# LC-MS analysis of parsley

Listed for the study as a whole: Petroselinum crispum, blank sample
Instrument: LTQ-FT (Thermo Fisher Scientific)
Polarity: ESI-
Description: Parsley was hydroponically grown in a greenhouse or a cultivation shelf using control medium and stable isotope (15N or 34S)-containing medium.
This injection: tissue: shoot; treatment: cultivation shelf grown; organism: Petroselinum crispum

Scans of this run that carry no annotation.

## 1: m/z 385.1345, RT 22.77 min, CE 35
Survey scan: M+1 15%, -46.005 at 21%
m/e: 339.1721
int: 1.00

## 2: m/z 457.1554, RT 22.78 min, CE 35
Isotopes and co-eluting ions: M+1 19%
m/e: 259.3088 277.2655 313.2504 319.0192 339.1396 357.3690 369.1690 371.1964 385.1833 393.3031 408.8576 411.1268 412.9178 439.4128
int: 0.25 0.35 0.46 0.05 1.00 0.26 0.07 0.14 0.39 0.25 0.25 0.18 0.10 0.74

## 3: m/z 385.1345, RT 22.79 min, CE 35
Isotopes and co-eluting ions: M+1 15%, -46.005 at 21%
m/e: 153.0350 225.1176 339.1822 340.1808 341.2024
int: 0.04 0.05 0.03 0.04 1.00

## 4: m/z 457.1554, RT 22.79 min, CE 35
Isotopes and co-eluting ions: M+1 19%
m/e: 189.1047 216.0213 231.2460 237.0931 271.9788 281.2385 296.9829 299.2829 306.1205 323.1318 340.8924 359.3305 375.2908 395.3254 396.2266 413.2346 424.1742 441.1278
int: 0.10 0.10 0.11 0.14 0.07 1.00 0.18 0.10 0.28 0.25 0.15 0.10 0.64 0.32 0.09 0.59 0.25 0.52

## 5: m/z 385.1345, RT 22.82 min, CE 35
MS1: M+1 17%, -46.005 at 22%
m/e: 339.1734
int: 1.00

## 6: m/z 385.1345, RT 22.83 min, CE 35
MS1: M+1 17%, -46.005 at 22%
m/e: 153.0453 224.9956 339.2177 340.0898 341.1418
int: 0.05 0.04 0.04 0.06 1.00

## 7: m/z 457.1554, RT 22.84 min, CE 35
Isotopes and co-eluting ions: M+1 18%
m/e: 288.0148 319.3172 341.1984 358.9955 369.3519 375.1384 411.2317 413.0549 415.3083 429.2918 441.1706 449.8748
int: 0.19 0.23 0.23 0.25 0.36 0.47 0.29 0.60 0.11 0.31 0.54 1.00

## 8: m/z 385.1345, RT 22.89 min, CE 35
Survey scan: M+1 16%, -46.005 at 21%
m/e: 339.1443
int: 1.00

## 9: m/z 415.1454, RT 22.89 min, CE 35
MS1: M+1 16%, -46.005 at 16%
m/e: 339.3420 369.2270
int: 0.04 1.00

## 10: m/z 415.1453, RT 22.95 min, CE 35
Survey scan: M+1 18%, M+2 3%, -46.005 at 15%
m/e: 369.1754
int: 1.00

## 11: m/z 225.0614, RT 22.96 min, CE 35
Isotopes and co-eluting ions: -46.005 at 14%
m/e: 179.0621 180.9755 196.8897
int: 1.00 0.05 0.02

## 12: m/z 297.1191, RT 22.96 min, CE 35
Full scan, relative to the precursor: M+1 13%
m/e: 251.1794
int: 1.00

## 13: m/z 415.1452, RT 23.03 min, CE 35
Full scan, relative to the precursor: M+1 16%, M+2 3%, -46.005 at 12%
m/e: 369.1967
int: 1.00

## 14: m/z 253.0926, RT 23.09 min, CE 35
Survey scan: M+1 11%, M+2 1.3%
m/e: 87.0133 207.0306
int: 0.03 1.00

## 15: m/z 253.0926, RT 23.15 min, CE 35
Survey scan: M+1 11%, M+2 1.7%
m/e: 207.0358
int: 1.00

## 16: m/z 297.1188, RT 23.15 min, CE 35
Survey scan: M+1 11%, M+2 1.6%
m/e: 251.0409
int: 1.00

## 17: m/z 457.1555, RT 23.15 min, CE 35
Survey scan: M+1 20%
m/e: 145.1630 179.1712 269.8187 273.2891 274.1720 277.2014 288.1344 293.9380 295.3251 325.1792 339.3434 341.2202 365.2196 367.0749 370.0041 375.2187 392.8718 411.1006 413.4583 422.3222 438.4438 439.5136
int: 0.14 0.69 0.13 0.16 0.13 0.27 0.50 0.44 0.43 0.43 0.23 0.67 0.82 0.23 0.54 0.65 0.95 0.64 0.95 0.44 0.09 1.00

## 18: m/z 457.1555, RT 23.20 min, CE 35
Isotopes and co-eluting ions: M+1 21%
m/e: 178.9145 189.1511 240.2785 277.0643 288.1924 295.3581 302.3499 312.9340 323.0059 329.0788 336.3117 339.0211 366.9108 369.3677 410.3090 411.1530 439.1018
int: 0.31 0.08 0.32 0.13 0.06 0.24 0.09 0.13 0.15 0.24 0.06 0.49 0.24 0.40 0.10 1.00 0.41

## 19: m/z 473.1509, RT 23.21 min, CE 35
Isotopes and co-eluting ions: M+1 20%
m/e: 133.0347 180.2300 199.2361 218.9264 243.1294 265.1053 293.0175 297.1791 306.0592 322.9490 326.2436 341.1690 354.2295 361.3194 366.1119 387.2589 395.3695 401.1826 427.2212 429.1936 455.3706 456.2162
int: 0.15 0.10 0.10 0.16 0.24 0.04 0.04 0.09 0.05 0.07 0.06 0.46 0.09 0.05 0.03 0.11 0.10 0.14 1.00 0.37 0.78 0.03

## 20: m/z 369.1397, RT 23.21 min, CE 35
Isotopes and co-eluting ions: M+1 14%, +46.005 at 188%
m/e: 112.9622 161.0426 178.8932 207.0677 240.9807 245.0527 323.1892 325.1730 351.1115
int: 0.03 0.52 0.03 1.00 0.04 0.02 0.38 0.03 0.03

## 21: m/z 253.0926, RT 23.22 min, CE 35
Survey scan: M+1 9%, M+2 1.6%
m/e: 152.0224 208.0997 236.0106 236.8802
int: 0.29 1.00 0.51 0.27

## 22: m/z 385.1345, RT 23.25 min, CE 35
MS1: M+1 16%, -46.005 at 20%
m/e: 339.1739
int: 1.00

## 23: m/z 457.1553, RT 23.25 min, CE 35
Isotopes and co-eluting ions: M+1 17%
m/e: 151.0941 195.0207 257.1989 259.2303 279.2597 280.9665 286.2666 287.9413 295.2176 323.0248 334.4078 335.1028 339.3647 345.0105 353.3781 367.3585 369.4109 411.1308 413.1721 427.0056 439.2096 440.1073
int: 0.12 0.09 0.14 0.14 0.17 0.11 0.12 0.40 0.20 0.56 0.24 0.16 0.47 0.07 0.07 0.29 0.17 1.00 0.19 0.19 0.34 0.18

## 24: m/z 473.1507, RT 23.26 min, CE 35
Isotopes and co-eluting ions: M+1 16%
m/e: 133.1158 191.2441 217.0977 220.9096 228.0281 269.0185 309.3156 325.7427 339.1909 341.3327 342.1846 357.2249 368.9265 383.3134 387.1851 388.9579 425.4325 427.1129 445.3354 453.3784 455.2224 456.2434
int: 0.14 0.04 0.09 0.07 0.05 0.04 0.04 0.07 0.09 0.31 0.20 0.15 0.03 0.07 0.12 0.23 0.12 0.42 0.05 0.18 1.00 0.06

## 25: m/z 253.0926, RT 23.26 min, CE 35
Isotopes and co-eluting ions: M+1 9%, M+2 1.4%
m/e: 84.1061 150.8248 152.1078 164.1055 167.9484 190.2040 192.0728 208.1851 211.9302 234.0939
int: 0.05 0.20 0.08 0.11 0.09 0.14 0.08 1.00 0.09 0.10

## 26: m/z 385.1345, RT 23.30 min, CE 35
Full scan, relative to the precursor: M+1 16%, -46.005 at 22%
m/e: 339.1405
int: 1.00

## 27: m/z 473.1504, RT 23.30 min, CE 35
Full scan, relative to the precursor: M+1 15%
m/e: 132.8907 243.1009 264.0611 295.1580 300.8287 322.2724 326.0931 341.2353 342.0923 359.9787 381.4380 382.0422 383.3029 388.1140 391.0667 401.2808 426.0445 427.0180 443.5152 454.4376 455.2999 456.5441
int: 0.03 0.22 0.08 0.08 0.14 0.03 0.14 0.23 0.22 0.08 0.06 0.06 0.07 0.36 0.29 0.14 0.41 1.00 0.20 0.13 0.18 0.04

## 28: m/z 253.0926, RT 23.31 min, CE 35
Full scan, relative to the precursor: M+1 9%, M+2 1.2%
m/e: 130.1088 166.0661 210.2668 225.0593
int: 0.36 1.00 0.84 0.65

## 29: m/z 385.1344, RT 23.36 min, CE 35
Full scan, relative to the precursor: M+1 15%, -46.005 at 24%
m/e: 339.1773
int: 1.00

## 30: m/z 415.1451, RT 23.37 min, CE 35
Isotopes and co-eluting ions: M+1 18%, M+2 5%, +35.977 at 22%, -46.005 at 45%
m/e: 339.1113 369.2555 397.2110
int: 0.10 1.00 0.02
